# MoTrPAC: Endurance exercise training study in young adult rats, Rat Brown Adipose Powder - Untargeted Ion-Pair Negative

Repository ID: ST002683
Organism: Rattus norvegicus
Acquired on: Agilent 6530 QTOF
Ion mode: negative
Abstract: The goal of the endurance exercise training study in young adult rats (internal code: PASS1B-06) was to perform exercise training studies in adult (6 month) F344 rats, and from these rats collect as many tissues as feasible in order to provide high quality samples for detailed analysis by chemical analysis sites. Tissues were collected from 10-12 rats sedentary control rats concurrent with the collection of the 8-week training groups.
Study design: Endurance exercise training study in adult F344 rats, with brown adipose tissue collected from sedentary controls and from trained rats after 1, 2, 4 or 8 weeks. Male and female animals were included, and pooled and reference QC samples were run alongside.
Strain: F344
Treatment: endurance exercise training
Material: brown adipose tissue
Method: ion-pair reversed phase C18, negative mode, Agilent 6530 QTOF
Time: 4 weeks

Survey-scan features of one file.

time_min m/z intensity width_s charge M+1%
14.22 1140.010 3.5e3 36 - -
14.22 1145.002 3.5e3 28 - -
14.22 1026.992 3.3e3 26 - -
14.22 1175.000 3.3e3 33 - -
14.22 1197.000 3.2e3 31 - -
14.22 1020.992 3.2e3 26 - -
14.22 1030.995 3.0e3 39 - -
14.22 984.983 2.8e3 45 - -
14.22 1006.992 2.7e3 30 - -
14.22 976.983 2.5e3 16 - -
14.23 1114.995 3.9e3 32 - -
14.23 1116.999 3.9e3 34 - -
14.23 1182.999 3.8e3 31 - -
14.23 1060.997 3.6e3 36 - -
14.23 1082.994 3.5e3 29 - -
14.23 1173.001 3.5e3 30 - -
14.23 1058.990 3.2e3 13 - -
14.23 1195.005 3.2e3 30 - -
14.23 1158.009 3.1e3 37 - -
14.23 1052.996 3.0e3 37 - -
14.23 1042.992 2.8e3 30 - -
14.23 1098.015 2.8e3 17 - -
14.23 910.971 2.8e3 22 - -
14.23 1070.014 2.7e3 9 - -
14.23 992.992 2.5e3 34 - -
14.23 968.002 2.3e3 34 - -
14.23 966.991 2.3e3 26 - -
14.25 1191.004 3.8e3 25 - -
14.25 1134.999 3.6e3 26 - -
14.25 1066.992 3.4e3 23 - -
14.25 1167.001 3.3e3 30 - -
14.25 1161.004 3.2e3 25 - -
14.25 1054.006 3.2e3 39 - -
14.25 996.988 3.2e3 21 1 93
14.25 1119.002 3.2e3 24 - -
14.25 241.170 3.0e3 11 - -
14.25 1018.001 2.8e3 31 - -
14.25 1012.994 2.8e3 22 - -
14.25 948.992 2.4e3 22 - -
14.25 962.987 2.3e3 32 - -
